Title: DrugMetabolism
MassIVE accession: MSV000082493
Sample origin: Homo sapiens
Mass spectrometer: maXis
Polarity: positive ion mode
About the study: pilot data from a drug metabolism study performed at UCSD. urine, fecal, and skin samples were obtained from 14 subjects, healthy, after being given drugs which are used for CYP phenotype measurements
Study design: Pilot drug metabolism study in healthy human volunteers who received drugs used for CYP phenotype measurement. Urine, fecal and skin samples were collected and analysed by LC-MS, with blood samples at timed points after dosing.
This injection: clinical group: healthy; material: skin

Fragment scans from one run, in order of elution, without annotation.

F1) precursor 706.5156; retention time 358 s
233.1737 = 100 | 117.0884 = 90 | 175.1320 = 84 | 115.0724 = 52 | 166.1270 = 51 | 108.0822 = 50 | 137.1063 = 41 | 204.1554 = 38 |
262.1941 = 36 | 99.0754 = 35

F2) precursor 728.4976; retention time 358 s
728.4981 = 100 | 117.0896 = 14 | 175.1297 = 11 | 159.1355 = 7 | 166.1254 = 7 | 273.1884 = 6 | 447.2957 = 6 | 726.0079 = 5 |
101.0919 = 5 | 233.1751 = 5

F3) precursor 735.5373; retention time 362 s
175.1311 = 100 | 117.0878 = 66 | 733.5413 = 56 | 108.0827 = 54 | 233.1747 = 44 | 291.2197 = 31 | 115.0735 = 24 | 204.1526 = 23 |
87.0409 = 23 | 157.1258 = 22

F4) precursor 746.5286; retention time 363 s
744.8469 = 100 | 186.1218 = 50 | 117.0878 = 49 | 215.1429 = 44 | 244.1662 = 42 | 175.1316 = 41 | 273.1910 = 35 | 743.5667 = 34 |
159.1376 = 31 | 737.5124 = 30

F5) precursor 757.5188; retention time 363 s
757.5177 = 100 | 755.5983 = 15 | 175.1318 = 9 | 117.0886 = 8 | 159.1350 = 8 | 755.5463 = 6 | 755.1854 = 5 | 755.2406 = 5 |
273.1889 = 5 | 255.1617 = 5

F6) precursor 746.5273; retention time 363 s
744.8474 = 100 | 117.0871 = 76 | 273.1860 = 76 | 215.1465 = 75 | 244.1664 = 72 | 302.2029 = 43 | 159.1386 = 41 | 175.1322 = 41 |
99.0774 = 41 | 157.1015 = 40

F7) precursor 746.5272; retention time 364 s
117.0880 = 100 | 186.1229 = 95 | 215.1415 = 83 | 744.8414 = 78 | 175.1300 = 71 | 273.1877 = 53 | 505.3345 = 53 | 233.1753 = 50 |
563.3776 = 48 | 302.7117 = 40

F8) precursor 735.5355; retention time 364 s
175.1321 = 100 | 233.1761 = 91 | 117.0883 = 74 | 166.1266 = 69 | 137.1045 = 62 | 108.0836 = 56 | 291.2179 = 49 | 262.1966 = 47 |
204.1536 = 39 | 157.1204 = 37

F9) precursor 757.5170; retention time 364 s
757.5182 = 100 | 755.6035 = 7 | 117.0885 = 6 | 755.5230 = 4 | 337.1085 = 4 | 215.1417 = 4 | 175.1309 = 3 | 233.1793 = 3 |
244.1613 = 3 | 186.1242 = 3

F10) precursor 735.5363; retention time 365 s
117.0877 = 100 | 233.1751 = 97 | 175.1304 = 91 | 137.1044 = 68 | 108.0840 = 60 | 262.1988 = 56 | 166.1259 = 54 | 291.2159 = 53 |
157.1201 = 33 | 204.1555 = 29

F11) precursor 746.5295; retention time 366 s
244.1661 = 100 | 215.1431 = 81 | 117.0862 = 79 | 186.1265 = 77 | 233.1767 = 61 | 175.1323 = 60 | 742.9902 = 59 | 302.2081 = 58 |
273.1899 = 58 | 389.2518 = 53

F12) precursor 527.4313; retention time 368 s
527.4284 = 100 | 255.2336 = 6 | 525.4167 = 4 | 525.2608 = 2 | 256.2431 = 2 | 133.0840 = 2 | 524.4375 = 2 | 283.2325 = 1 |
429.3889 = 1 | 465.3687 = 1

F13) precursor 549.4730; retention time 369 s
299.2961 = 100 | 239.2341 = 44 | 197.2307 = 40 | 103.0725 = 38 | 300.3004 = 38 | 357.3348 = 35 | 171.1371 = 30 | 323.1563 = 30 |
87.0779 = 29 | 471.3700 = 22

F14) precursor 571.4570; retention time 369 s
571.4544 = 100 | 569.4454 = 12 | 117.0897 = 4 | 214.1523 = 4 | 173.1492 = 3 | 569.3879 = 3 | 243.1758 = 2 | 493.4217 = 2 |
263.2374 = 2 | 151.1149 = 2

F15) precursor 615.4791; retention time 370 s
615.4790 = 100 | 613.4644 = 4 | 218.1837 = 4 | 117.0952 = 4 | 154.1137 = 4 | 537.4176 = 4 | 221.1119 = 4 | 315.1849 = 4 |
411.3668 = 4 | 506.9949 = 4

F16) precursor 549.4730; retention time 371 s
299.2939 = 100 | 197.2249 = 68 | 103.0700 = 46 | 549.4787 = 45 | 113.1295 = 38 | 313.3056 = 34 | 127.1441 = 31 | 87.0758 = 27 |
493.9981 = 27 | 255.2715 = 25

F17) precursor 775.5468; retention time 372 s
215.1453 = 100 | 302.2052 = 69 | 186.1232 = 63 | 389.2527 = 63 | 331.2269 = 53 | 99.0762 = 51 | 233.1776 = 50 | 244.1699 = 49 |
773.5458 = 49 | 273.1881 = 47

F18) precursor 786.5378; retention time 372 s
786.5374 = 100 | 783.8672 = 9 | 365.1356 = 7 | 783.5449 = 6 | 784.5708 = 5 | 783.6006 = 4 | 215.1440 = 3 | 784.2036 = 3 |
784.8711 = 3 | 217.1797 = 2

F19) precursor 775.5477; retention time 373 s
244.1660 = 100 | 117.0875 = 99 | 215.1457 = 91 | 175.1319 = 89 | 389.2539 = 80 | 186.1227 = 79 | 273.1862 = 69 | 447.2950 = 65 |
233.1738 = 59 | 505.3368 = 55

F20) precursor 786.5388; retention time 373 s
786.5401 = 100 | 783.8734 = 7 | 783.5293 = 5 | 784.2056 = 5 | 784.5339 = 5 | 175.1315 = 4 | 117.0892 = 3 | 365.1348 = 3 |
784.0556 = 2 | 563.3789 = 2

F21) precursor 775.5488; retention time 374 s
186.1227 = 100 | 117.0881 = 94 | 244.1674 = 89 | 175.1308 = 74 | 215.1456 = 72 | 505.3355 = 59 | 563.3713 = 57 | 772.0196 = 55 |
233.1713 = 54 | 157.1045 = 54

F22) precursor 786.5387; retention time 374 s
786.5373 = 100 | 783.5437 = 6 | 783.8631 = 5 | 784.5582 = 4 | 365.1444 = 4 | 784.2261 = 3 | 215.1446 = 3 | 175.1332 = 3 |
737.5112 = 2 | 117.0873 = 2

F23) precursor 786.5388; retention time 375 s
786.5400 = 100 | 784.5611 = 7 | 783.8790 = 6 | 117.0875 = 6 | 365.1365 = 6 | 784.2013 = 6 | 783.5423 = 6 | 784.0615 = 4 |
244.1612 = 2 | 302.2073 = 2

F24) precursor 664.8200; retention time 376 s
175.1307 = 100 | 117.0875 = 65 | 108.0825 = 40 | 99.0763 = 39 | 166.1267 = 32 | 233.1746 = 25 | 607.3917 = 25 | 551.3318 = 21 |
159.1361 = 20 | 101.0907 = 20

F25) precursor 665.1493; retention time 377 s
175.1311 = 100 | 117.0873 = 78 | 663.4484 = 66 | 495.2648 = 52 | 108.0815 = 49 | 233.1761 = 47 | 607.3907 = 47 | 137.1033 = 45 |
87.0398 = 41 | 166.1260 = 35

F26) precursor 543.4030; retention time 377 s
543.4025 = 100 | 541.4484 = 50 | 115.9551 = 10 | 297.2772 = 9 | 169.0090 = 9 | 81.0671 = 8 | 402.0251 = 8 | 267.2177 = 8 |
409.0997 = 8 | 541.4991 = 7

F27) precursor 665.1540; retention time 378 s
663.4556 = 100 | 175.1314 = 65 | 117.0886 = 55 | 551.3273 = 46 | 607.3938 = 42 | 495.2671 = 38 | 608.3934 = 34 | 99.0756 = 32 |
157.1183 = 31 | 233.1773 = 31

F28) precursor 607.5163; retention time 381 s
299.2948 = 100 | 103.0719 = 50 | 357.3434 = 42 | 197.2226 = 38 | 607.5107 = 37 | 605.4188 = 19 | 127.1462 = 18 | 300.2995 = 18 |
161.1132 = 17 | 219.1568 = 17

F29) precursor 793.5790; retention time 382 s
175.1322 = 100 | 117.0875 = 78 | 233.1740 = 58 | 262.1954 = 52 | 291.2184 = 39 | 157.1212 = 33 | 204.1536 = 31 | 108.0830 = 26 |
166.1276 = 25 | 137.1041 = 25

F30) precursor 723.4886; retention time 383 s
663.4540 = 100 | 607.3896 = 49 | 664.4559 = 43 | 551.3296 = 40 | 685.4355 = 28 | 495.2663 = 25 | 608.3940 = 19 | 665.4609 = 12 |
552.3345 = 12 | 439.2046 = 10

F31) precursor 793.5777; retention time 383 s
175.1323 = 100 | 233.1736 = 86 | 262.1958 = 62 | 117.0875 = 53 | 291.2172 = 52 | 166.1258 = 44 | 204.1537 = 38 | 99.0761 = 37 |
108.0836 = 35 | 115.0717 = 30

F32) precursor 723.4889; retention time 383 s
663.4538 = 100 | 607.3915 = 46 | 664.4540 = 40 | 551.3276 = 32 | 685.4348 = 23 | 495.2654 = 21 | 608.3948 = 17 | 665.4586 = 10 |
552.3327 = 10 | 439.2058 = 8

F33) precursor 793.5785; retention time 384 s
175.1315 = 100 | 233.1743 = 87 | 117.0877 = 67 | 108.0819 = 58 | 204.1529 = 52 | 262.1972 = 47 | 137.1046 = 46 | 291.2173 = 39 |
166.1256 = 36 | 115.0723 = 35

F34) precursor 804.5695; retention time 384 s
801.5678 = 100 | 244.1651 = 73 | 186.1236 = 73 | 117.0875 = 59 | 801.0354 = 56 | 215.1427 = 54 | 175.1320 = 54 | 802.5728 = 49 |
273.1862 = 38 | 679.4587 = 37

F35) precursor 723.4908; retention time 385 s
663.4539 = 100 | 664.4573 = 52 | 607.3922 = 45 | 551.3290 = 25 | 495.2667 = 23 | 685.4359 = 23 | 608.3957 = 18 | 665.4623 = 11 |
175.1335 = 11 | 552.3329 = 10

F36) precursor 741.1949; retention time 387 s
299.0638 = 100 | 503.1104 = 51 | 300.0619 = 50 | 355.0659 = 44 | 239.0916 = 39 | 301.0552 = 35 | 359.0322 = 35 | 429.0873 = 35 |
504.1035 = 31 | 117.0887 = 26

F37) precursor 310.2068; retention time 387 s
310.2071 = 100 | 183.0785 = 31 | 249.0611 = 23 | 305.0963 = 19 | 209.0313 = 11 | 189.0007 = 11 | 192.1903 = 11 | 253.0544 = 11 |
133.0824 = 10 | 211.0296 = 10

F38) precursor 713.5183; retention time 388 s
713.5163 = 100 | 711.5709 = 19 | 175.1333 = 18 | 101.0952 = 18 | 159.1360 = 16 | 711.1550 = 12 | 117.0884 = 9 | 585.4683 = 9 |
233.1755 = 8 | 711.4633 = 7

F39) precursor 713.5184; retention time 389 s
713.5156 = 100 | 117.0868 = 33 | 711.5866 = 27 | 711.4822 = 19 | 115.0711 = 16 | 711.2234 = 13 | 710.8058 = 13 | 710.5430 = 12 |
709.5642 = 12 | 89.0554 = 12

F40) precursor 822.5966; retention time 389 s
175.1305 = 100 | 233.1750 = 92 | 117.0878 = 63 | 262.1948 = 62 | 99.0767 = 61 | 108.0833 = 45 | 115.0712 = 44 | 819.6065 = 35 |
87.0397 = 34 | 204.1547 = 33

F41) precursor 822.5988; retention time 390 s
175.1313 = 100 | 117.0872 = 74 | 233.1733 = 68 | 204.1519 = 60 | 99.0760 = 44 | 115.0728 = 37 | 108.0825 = 35 | 291.2187 = 31 |
262.1924 = 29 | 166.1264 = 27

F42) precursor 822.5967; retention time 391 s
233.1737 = 100 | 175.1301 = 98 | 117.0878 = 64 | 204.1542 = 59 | 291.2163 = 57 | 262.1951 = 51 | 101.0920 = 41 | 157.1212 = 38 |
137.1038 = 35 | 115.0727 = 34

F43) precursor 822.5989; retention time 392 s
175.1310 = 100 | 233.1743 = 92 | 117.0881 = 59 | 262.1959 = 52 | 204.1525 = 47 | 291.2178 = 39 | 108.0831 = 38 | 115.0711 = 36 |
349.2565 = 36 | 99.0776 = 33

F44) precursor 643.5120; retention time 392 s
643.5123 = 100 | 117.0869 = 3 | 175.1283 = 3 | 159.1391 = 2 | 641.5246 = 2 | 167.1351 = 2 | 101.0885 = 1 | 217.1772 = 1 |
640.4879 = 1 | 87.0770 = 1

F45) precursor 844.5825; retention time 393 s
844.5809 = 100 | 842.6036 = 11 | 841.6721 = 4 | 186.1204 = 4 | 842.1008 = 3 | 841.5757 = 3 | 159.1353 = 2 | 795.5499 = 2 |
679.4590 = 2 | 389.2357 = 2

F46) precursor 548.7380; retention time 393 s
117.0880 = 100 | 175.1322 = 99 | 108.0829 = 85 | 157.1272 = 49 | 115.0715 = 48 | 233.1799 = 44 | 99.0763 = 43 | 137.1009 = 42 |
118.0945 = 32 | 546.3669 = 31

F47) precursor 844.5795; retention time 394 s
844.5815 = 100 | 842.6078 = 7 | 840.6642 = 3 | 244.1666 = 3 | 157.1209 = 3 | 87.0396 = 2 | 841.6636 = 2 | 331.2263 = 2 |
841.6127 = 2 | 273.2053 = 2

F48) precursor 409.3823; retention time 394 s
409.3869 = 100 | 259.2459 = 8 | 257.2228 = 8 | 231.2071 = 7 | 135.1109 = 7 | 149.1320 = 7 | 187.1493 = 7 | 123.1137 = 7 |
297.2580 = 7 | 95.0822 = 6

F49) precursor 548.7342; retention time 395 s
117.0870 = 100 | 108.0819 = 59 | 233.1740 = 50 | 175.1321 = 33 | 87.0400 = 26 | 166.1271 = 21 | 115.0697 = 17 | 99.0819 = 15 |
137.1032 = 13 | 81.0661 = 13

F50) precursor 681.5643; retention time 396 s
365.1358 = 100 | 337.1057 = 53 | 621.5319 = 17 | 313.3072 = 17 | 366.1377 = 16 | 255.2656 = 15 | 117.0885 = 14 | 622.5320 = 14 |
197.2245 = 12 | 367.1469 = 6

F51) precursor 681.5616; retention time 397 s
365.1371 = 100 | 337.1049 = 46 | 621.5300 = 35 | 313.3095 = 30 | 117.0875 = 22 | 255.2676 = 16 | 622.5334 = 14 | 371.3501 = 12 |
175.1335 = 12 | 366.1377 = 11

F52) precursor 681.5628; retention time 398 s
365.1376 = 100 | 337.1033 = 37 | 313.3090 = 29 | 621.5288 = 28 | 366.1421 = 23 | 622.5331 = 22 | 255.2684 = 22 | 117.0874 = 18 |
197.2270 = 12 | 175.1308 = 11

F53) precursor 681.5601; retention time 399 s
365.1364 = 100 | 337.1040 = 47 | 313.3127 = 20 | 366.1410 = 20 | 621.5222 = 18 | 622.5322 = 17 | 117.0904 = 16 | 338.1089 = 10 |
255.2667 = 10 | 679.5518 = 9

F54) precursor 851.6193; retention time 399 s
175.1315 = 100 | 233.1756 = 71 | 262.1972 = 57 | 117.0879 = 53 | 99.0774 = 51 | 157.1199 = 43 | 108.0838 = 42 | 137.1032 = 40 |
166.1253 = 39 | 159.1370 = 37

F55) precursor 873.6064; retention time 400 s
873.5980 = 100 | 159.1401 = 14 | 871.1402 = 14 | 233.1724 = 12 | 117.0893 = 11 | 244.1684 = 9 | 157.1161 = 7 | 504.9271 = 7 |
217.1806 = 6 | 302.2013 = 6

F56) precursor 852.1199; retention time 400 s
175.1322 = 100 | 233.1736 = 61 | 117.0869 = 60 | 291.2183 = 47 | 262.1962 = 43 | 108.0830 = 35 | 101.0921 = 26 | 166.1265 = 22 |
159.1364 = 20 | 157.1201 = 17

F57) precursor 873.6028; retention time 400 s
873.6016 = 100 | 233.1739 = 13 | 871.6212 = 10 | 871.1183 = 9 | 175.1305 = 8 | 159.1389 = 7 | 870.6048 = 6 | 870.9232 = 6 |
441.3063 = 5 | 505.3293 = 5

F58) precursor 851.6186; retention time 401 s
175.1309 = 100 | 233.1747 = 99 | 117.0881 = 79 | 291.2171 = 54 | 262.1980 = 50 | 108.0809 = 47 | 101.0935 = 39 | 204.1537 = 30 |
157.1208 = 29 | 137.1047 = 28

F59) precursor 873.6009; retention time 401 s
873.6002 = 100 | 871.6302 = 16 | 233.1737 = 8 | 186.1219 = 8 | 159.1371 = 8 | 291.2224 = 8 | 870.1005 = 6 | 175.1310 = 6 |
871.1459 = 5 | 117.0909 = 5

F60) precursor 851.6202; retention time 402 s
233.1745 = 100 | 175.1309 = 89 | 117.0866 = 65 | 108.0827 = 48 | 291.2163 = 45 | 204.1533 = 43 | 262.1985 = 37 | 137.1047 = 35 |
159.1372 = 33 | 115.0711 = 33

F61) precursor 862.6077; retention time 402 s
859.0825 = 100 | 175.1290 = 97 | 186.1222 = 93 | 273.1867 = 88 | 117.0882 = 76 | 505.3251 = 70 | 233.1763 = 69 | 858.5739 = 69 |
244.1672 = 66 | 302.2074 = 62

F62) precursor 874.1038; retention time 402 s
874.1022 = 100 | 872.5960 = 26 | 871.1216 = 11 | 175.1303 = 7 | 871.6257 = 7 | 233.1736 = 5 | 159.1355 = 5 | 737.5134 = 5 |
872.1248 = 5 | 117.0896 = 4

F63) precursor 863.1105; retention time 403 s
215.1454 = 100 | 117.0890 = 73 | 186.1238 = 72 | 175.1312 = 63 | 244.1655 = 55 | 273.1866 = 50 | 302.2046 = 47 | 563.3784 = 47 |
679.4616 = 47 | 331.2276 = 47

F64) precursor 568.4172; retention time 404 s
117.0859 = 100 | 108.0828 = 87 | 233.1758 = 66 | 411.3651 = 63 | 137.1025 = 43 | 87.0400 = 43 | 175.1303 = 39 | 166.1261 = 37 |
282.2762 = 32 | 176.1358 = 25

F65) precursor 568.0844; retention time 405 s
117.0874 = 100 | 175.1320 = 85 | 108.0815 = 54 | 137.1046 = 53 | 411.3628 = 33 | 233.1748 = 32 | 565.5717 = 25 | 115.0716 = 20 |
412.3627 = 17 | 157.1199 = 16

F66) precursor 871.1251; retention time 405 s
871.1137 = 100 | 117.0885 = 89 | 273.1884 = 69 | 679.4646 = 67 | 159.1341 = 66 | 175.1330 = 66 | 99.0765 = 53 | 115.0710 = 49 |
186.1209 = 46 | 233.1740 = 42

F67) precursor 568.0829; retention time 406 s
117.0873 = 100 | 175.1316 = 73 | 137.1039 = 60 | 108.0818 = 53 | 233.1749 = 35 | 411.3650 = 30 | 115.0739 = 28 | 166.1239 = 26 |
157.1198 = 23 | 485.3784 = 21

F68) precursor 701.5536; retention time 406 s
701.5536 = 100 | 699.5380 = 1

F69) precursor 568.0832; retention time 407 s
117.0866 = 100 | 233.1737 = 81 | 137.1046 = 78 | 175.1328 = 76 | 108.0828 = 70 | 87.0396 = 39 | 310.3087 = 35 | 157.1226 = 19 |
327.3381 = 18 | 565.5775 = 16

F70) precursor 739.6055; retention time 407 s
175.1330 = 100 | 117.0877 = 89 | 313.3118 = 44 | 679.5739 = 43 | 680.5793 = 42 | 159.1364 = 42 | 108.0832 = 32 | 115.0714 = 30 |
99.0759 = 25 | 101.0943 = 21

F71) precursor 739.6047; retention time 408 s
175.1305 = 100 | 679.5721 = 74 | 117.0877 = 71 | 233.1717 = 64 | 680.5768 = 57 | 313.3089 = 52 | 255.2691 = 40 | 101.0937 = 35 |
108.0829 = 28 | 291.2174 = 27

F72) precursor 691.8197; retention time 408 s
175.1314 = 100 | 313.3085 = 91 | 255.2657 = 80 | 117.0878 = 75 | 279.1952 = 71 | 101.0933 = 69 | 679.5692 = 60 | 159.1357 = 54 |
115.0704 = 53 | 253.8475 = 50

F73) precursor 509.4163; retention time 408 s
509.4170 = 100 | 468.3701 = 10 | 499.3133 = 7 | 151.0791 = 5 | 163.0737 = 5 | 431.2257 = 5 | 459.9966 = 5 | 408.7838 = 5 |
197.2101 = 5 | 255.2733 = 5

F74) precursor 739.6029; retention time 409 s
117.0874 = 100 | 175.1328 = 97 | 679.5703 = 80 | 313.3085 = 61 | 255.2675 = 58 | 233.1740 = 56 | 197.2283 = 34 | 680.5689 = 33 |
159.1366 = 26 | 99.0760 = 25

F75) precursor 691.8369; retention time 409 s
117.0872 = 100 | 313.3067 = 59 | 108.0819 = 49 | 175.1302 = 43 | 255.2639 = 40 | 679.5689 = 39 | 233.1765 = 33 | 137.1054 = 32 |
215.1453 = 23 | 85.0947 = 22

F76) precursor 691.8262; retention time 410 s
117.0883 = 100 | 255.2683 = 83 | 313.3104 = 68 | 233.1755 = 61 | 108.0830 = 53 | 195.1456 = 42 | 166.1253 = 38 | 215.1522 = 32 |
679.5607 = 31 | 133.0819 = 27

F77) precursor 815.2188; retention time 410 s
355.0671 = 100 | 299.0621 = 56 | 356.0704 = 43 | 359.0291 = 40 | 813.6713 = 29 | 357.0684 = 28 | 159.1369 = 28 | 813.6016 = 24 |
239.0954 = 23 | 429.0969 = 22

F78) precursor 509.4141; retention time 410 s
509.4168 = 100 | 489.8017 = 18 | 363.7801 = 14 | 497.2826 = 12 | 485.8294 = 12 | 179.1788 = 11 | 462.9951 = 11 | 199.0716 = 10 |
267.1626 = 10 | 381.8015 = 10

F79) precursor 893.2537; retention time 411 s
355.0709 = 100 | 371.0996 = 77 | 445.1216 = 43 | 429.0880 = 35 | 356.0710 = 32 | 223.0642 = 31 | 239.0975 = 28 | 299.0605 = 25 |
185.1152 = 21 | 244.1678 = 20

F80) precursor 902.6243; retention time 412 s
902.6193 = 100 | 900.6486 = 15 | 899.6692 = 10 | 900.1455 = 8 | 294.7172 = 7 | 159.1310 = 7 | 313.1963 = 7 | 113.0523 = 6 |
233.1746 = 6 | 207.1448 = 5

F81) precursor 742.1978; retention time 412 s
117.0882 = 100 | 175.1311 = 85 | 108.0823 = 39 | 233.1790 = 39 | 99.0757 = 34 | 115.0716 = 32 | 313.3109 = 31 | 87.0383 = 25 |
679.5737 = 23 | 137.1049 = 21

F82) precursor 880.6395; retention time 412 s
233.1744 = 100 | 117.0885 = 61 | 291.2154 = 58 | 175.1316 = 40 | 137.1037 = 35 | 204.1517 = 33 | 262.1945 = 32 | 108.0823 = 32 |
87.0381 = 29 | 166.1262 = 27

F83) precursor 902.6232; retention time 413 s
902.6223 = 100 | 900.1412 = 14 | 900.6563 = 7 | 117.0880 = 5 | 215.1431 = 5 | 563.3773 = 4 | 899.1488 = 4 | 157.0983 = 4 |
175.1312 = 3 | 853.6193 = 3

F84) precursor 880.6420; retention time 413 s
233.1751 = 100 | 175.1319 = 83 | 157.1206 = 44 | 117.0878 = 43 | 115.0713 = 39 | 262.1953 = 37 | 291.2175 = 34 | 101.0928 = 33 |
320.2411 = 27 | 349.2568 = 25

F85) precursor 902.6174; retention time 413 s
902.6187 = 100 | 900.6263 = 8 | 900.6693 = 7 | 900.1536 = 5 | 244.1652 = 5 | 389.2452 = 5 | 898.8305 = 5 | 563.3881 = 4 |
302.2192 = 4 | 679.4589 = 4

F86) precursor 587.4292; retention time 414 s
108.0812 = 100 | 117.0877 = 91 | 175.1325 = 82 | 137.1036 = 54 | 585.4751 = 39 | 233.1732 = 34 | 558.0164 = 27 | 483.3507 = 26 |
115.0711 = 25 | 166.1252 = 19

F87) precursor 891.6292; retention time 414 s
175.1306 = 100 | 244.1646 = 75 | 186.1209 = 73 | 117.0872 = 61 | 888.1002 = 61 | 273.1865 = 60 | 215.1448 = 58 | 302.2110 = 57 |
888.6047 = 57 | 157.1217 = 55

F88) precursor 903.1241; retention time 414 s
903.1233 = 100 | 901.6192 = 12 | 900.1469 = 9 | 900.6690 = 8 | 901.1470 = 6 | 175.1292 = 6 | 621.4283 = 4 | 505.3408 = 4 |
117.0871 = 4 | 233.1748 = 3

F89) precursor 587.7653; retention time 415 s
117.0882 = 100 | 175.1338 = 77 | 233.1750 = 55 | 108.0821 = 51 | 137.1028 = 44 | 157.1190 = 33 | 166.1241 = 28 | 367.2725 = 20 |
87.0389 = 19 | 558.0214 = 19

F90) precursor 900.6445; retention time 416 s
621.4186 = 100 | 900.6494 = 99 | 505.3319 = 93 | 898.6926 = 53 | 273.1922 = 52 | 897.6575 = 51 | 563.3823 = 50 | 448.2899 = 42 |
101.0927 = 40 | 99.0776 = 38

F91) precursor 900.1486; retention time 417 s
900.1473 = 100 | 159.1326 = 51 | 175.1323 = 41 | 302.2075 = 39 | 563.3738 = 38 | 447.3073 = 32 | 795.5430 = 32 | 215.1394 = 25 |
207.1406 = 22 | 406.2490 = 22

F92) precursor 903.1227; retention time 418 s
903.1208 = 100 | 900.6459 = 13 | 900.1461 = 9 | 901.1495 = 7 | 505.3353 = 5 | 447.2906 = 5 | 901.6146 = 4 | 273.1860 = 4 |
244.1625 = 3 | 737.5001 = 3

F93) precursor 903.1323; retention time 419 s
903.1267 = 100 | 900.1501 = 12 | 900.6476 = 8 | 901.1470 = 7 | 175.1320 = 6 | 244.1655 = 4 | 853.5754 = 3 | 505.3429 = 3 |
215.1424 = 3 | 475.2928 = 3

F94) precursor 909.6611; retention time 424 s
233.1732 = 100 | 175.1333 = 71 | 291.2132 = 44 | 108.0826 = 41 | 117.0888 = 35 | 204.1547 = 33 | 320.2337 = 32 | 262.1966 = 31 |
349.2578 = 30 | 115.0723 = 26

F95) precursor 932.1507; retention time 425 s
932.1448 = 100 | 930.6308 = 29 | 929.6666 = 14 | 217.1794 = 8 | 929.1636 = 7 | 738.4890 = 7 | 519.3035 = 6 | 173.1134 = 6 |
389.2400 = 6 | 863.9619 = 6

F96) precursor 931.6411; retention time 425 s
931.6422 = 100 | 929.6682 = 10 | 929.1602 = 10 | 928.6550 = 6 | 117.0853 = 6 | 795.5422 = 5 | 157.1207 = 5 | 563.3754 = 4 |
217.1776 = 4 | 244.1623 = 4

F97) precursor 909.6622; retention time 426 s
233.1750 = 100 | 175.1323 = 78 | 115.0716 = 58 | 291.2179 = 57 | 137.1050 = 42 | 117.0866 = 37 | 101.0932 = 36 | 204.1538 = 31 |
262.2000 = 29 | 159.1370 = 28

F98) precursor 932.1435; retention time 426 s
932.1485 = 100 | 930.6419 = 16 | 929.6699 = 13 | 929.1774 = 8 | 389.2505 = 4 | 273.1890 = 4 | 99.0768 = 4 | 924.3901 = 4 |
930.1757 = 4 | 912.6277 = 3

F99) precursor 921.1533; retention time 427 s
117.0881 = 100 | 273.1894 = 94 | 917.1370 = 71 | 679.4597 = 69 | 244.1684 = 68 | 302.2043 = 64 | 175.1348 = 55 | 215.1458 = 52 |
186.1209 = 51 | 331.2195 = 49

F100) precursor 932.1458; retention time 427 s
932.1454 = 100 | 930.6218 = 12 | 929.6740 = 11 | 621.4200 = 9 | 929.1689 = 8 | 233.1770 = 6 | 928.1754 = 6 | 853.5721 = 6 |
930.1641 = 6 | 186.1226 = 5
